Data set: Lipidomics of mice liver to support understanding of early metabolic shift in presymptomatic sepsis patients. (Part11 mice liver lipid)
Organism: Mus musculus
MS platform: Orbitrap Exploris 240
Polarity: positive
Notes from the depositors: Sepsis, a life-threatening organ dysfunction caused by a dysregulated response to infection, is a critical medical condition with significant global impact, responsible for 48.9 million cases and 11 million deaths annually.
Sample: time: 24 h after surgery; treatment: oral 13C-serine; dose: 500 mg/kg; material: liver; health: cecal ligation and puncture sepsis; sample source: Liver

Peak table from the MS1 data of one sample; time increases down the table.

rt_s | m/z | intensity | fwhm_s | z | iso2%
801 | 658.486 | 3.1e5 | 3 | - | -
801 | 1169.866 | 3.0e5 | 9 | - | -
801 | 644.598 | 2.9e5 | 7 | - | -
801 | 1082.300 | 2.9e5 | 10 | - | -
801 | 809.930 | 2.8e5 | 5 | - | -
801 | 796.698 | 2.7e5 | 5 | - | -
801 | 855.630 | 2.7e5 | 3 | - | -
801 | 821.049 | 2.7e5 | 7 | - | -
802 | 834.118 | 4.4e5 | 6 | - | -
802 | 769.124 | 4.2e5 | 4 | - | -
802 | 785.248 | 4.1e5 | 5 | - | -
802 | 869.644 | 4.0e5 | 10 | - | -
802 | 864.642 | 3.8e5 | 8 | - | -
802 | 824.278 | 3.7e5 | 7 | 3 | -
802 | 806.372 | 3.7e5 | 5 | - | -
802 | 774.017 | 3.7e5 | 5 | - | -
802 | 1227.408 | 3.5e5 | 5 | 2 | -
802 | 798.258 | 3.4e5 | 9 | - | -
802 | 1212.898 | 3.3e5 | 5 | 2 | -
802 | 828.609 | 3.0e5 | 4 | - | -
802 | 817.481 | 2.7e5 | 7 | - | -
802 | 804.488 | 2.6e5 | 10 | - | -
802 | 761.063 | 2.5e5 | 5 | - | -
802 | 1227.154 | 1.9e5 | 4 | 2 | -
802 | 565.567 | 1.0e6 | 7 | 1 | -
802 | 638.656 | 8.6e5 | 6 | 1 | -
802 | 974.326 | 4.6e5 | 5 | - | -
802 | 819.487 | 4.0e5 | 4 | - | -
802 | 799.922 | 3.9e5 | 5 | - | -
802 | 985.331 | 3.8e5 | 3 | - | -
802 | 833.952 | 3.8e5 | 5 | - | -
802 | 877.646 | 3.7e5 | 6 | - | -
802 | 983.717 | 3.2e5 | 3 | - | -
802 | 812.822 | 3.1e5 | 3 | - | -
802 | 997.542 | 3.1e5 | 6 | - | -
802 | 767.457 | 2.9e5 | 5 | - | -
802 | 610.625 | 2.9e5 | 12 | - | -
802 | 790.138 | 2.6e5 | 5 | - | -
802 | 1009.748 | 2.5e5 | 4 | - | -
802 | 587.549 | 2.5e5 | 5 | - | -
802 | 799.807 | 2.4e5 | 3 | - | -
803 | 802.633 | 1.3e6 | 6 | 1 | 16
803 | 985.731 | 4.8e5 | 9 | - | -
803 | 846.621 | 4.6e5 | 8 | - | -
803 | 985.531 | 4.1e5 | 5 | - | -
803 | 1242.418 | 4.1e5 | 5 | - | -
803 | 791.586 | 3.4e5 | 10 | - | -
803 | 1008.548 | 2.9e5 | 5 | - | -
803 | 834.289 | 2.6e5 | 5 | - | -
803 | 1256.679 | 2.5e5 | 6 | - | -
803 | 725.831 | 2.3e5 | 7 | - | -
803 | 350.892 | 2.1e5 | 14 | - | -
803 | 986.138 | 1.8e5 | 4 | - | -
804 | 772.585 | 1.1e6 | 3 | 1 | -
804 | 840.650 | 8.0e5 | 5 | 1 | -
804 | 1044.204 | 7.6e5 | 5 | 1 | 89
804 | 1100.267 | 5.4e5 | 5 | 1 | 104
804 | 997.341 | 4.8e5 | 5 | - | -
804 | 653.512 | 4.7e5 | 3 | 1 | -
804 | 1134.254 | 4.0e5 | 6 | - | -
804 | 997.141 | 3.9e5 | 5 | - | -
804 | 1256.428 | 3.7e5 | 3 | - | -
804 | 778.578 | 3.0e5 | 5 | - | -
804 | 772.238 | 2.8e5 | 5 | - | -
804 | 848.514 | 2.7e5 | 6 | - | -
804 | 964.709 | 2.4e5 | 4 | - | -
804 | 278.893 | 1.9e5 | 12 | - | -
804 | 1194.225 | 1.7e5 | 11 | - | -
804 | 748.622 | 4.4e5 | 5 | - | -
804 | 1009.152 | 4.3e5 | 6 | - | -
804 | 648.557 | 3.8e5 | 3 | - | -
804 | 1020.358 | 3.6e5 | 5 | - | -
804 | 1008.949 | 3.5e5 | 5 | - | -
804 | 1020.758 | 3.3e5 | 6 | - | -
804 | 822.643 | 3.1e5 | 4 | - | -
804 | 1191.317 | 2.9e5 | 5 | 1 | -
804 | 669.486 | 2.6e5 | 3 | - | -
804 | 985.933 | 2.5e5 | 7 | - | -
804 | 1072.234 | 2.5e5 | 4 | - | -
804 | 1138.251 | 2.4e5 | 6 | - | -
804 | 794.569 | 2.3e5 | 3 | - | -
804 | 1190.315 | 2.3e5 | 5 | - | -
804 | 853.301 | 2.2e5 | 5 | 3 | -
804 | 881.056 | 2.2e5 | 3 | - | -
804 | 1020.960 | 2.0e5 | 8 | - | -
804 | 831.612 | 1.6e5 | 4 | - | -
805 | 804.592 | 1.2e6 | 5 | - | -
805 | 780.590 | 7.4e5 | 4 | 1 | -
805 | 662.572 | 5.6e5 | 8 | 1 | -
805 | 667.528 | 5.5e5 | 8 | 1 | -
805 | 1020.557 | 4.1e5 | 6 | - | -
805 | 744.207 | 3.4e5 | 3 | - | -
805 | 683.501 | 3.3e5 | 4 | - | -
805 | 734.123 | 3.2e5 | 7 | - | -
805 | 1073.235 | 3.0e5 | 4 | 1 | -
805 | 1285.449 | 2.8e5 | 3 | 2 | -
805 | 1242.168 | 2.8e5 | 5 | - | -
805 | 1032.367 | 2.8e5 | 6 | - | -
805 | 745.208 | 2.6e5 | 3 | - | -
805 | 614.551 | 2.5e5 | 3 | - | -
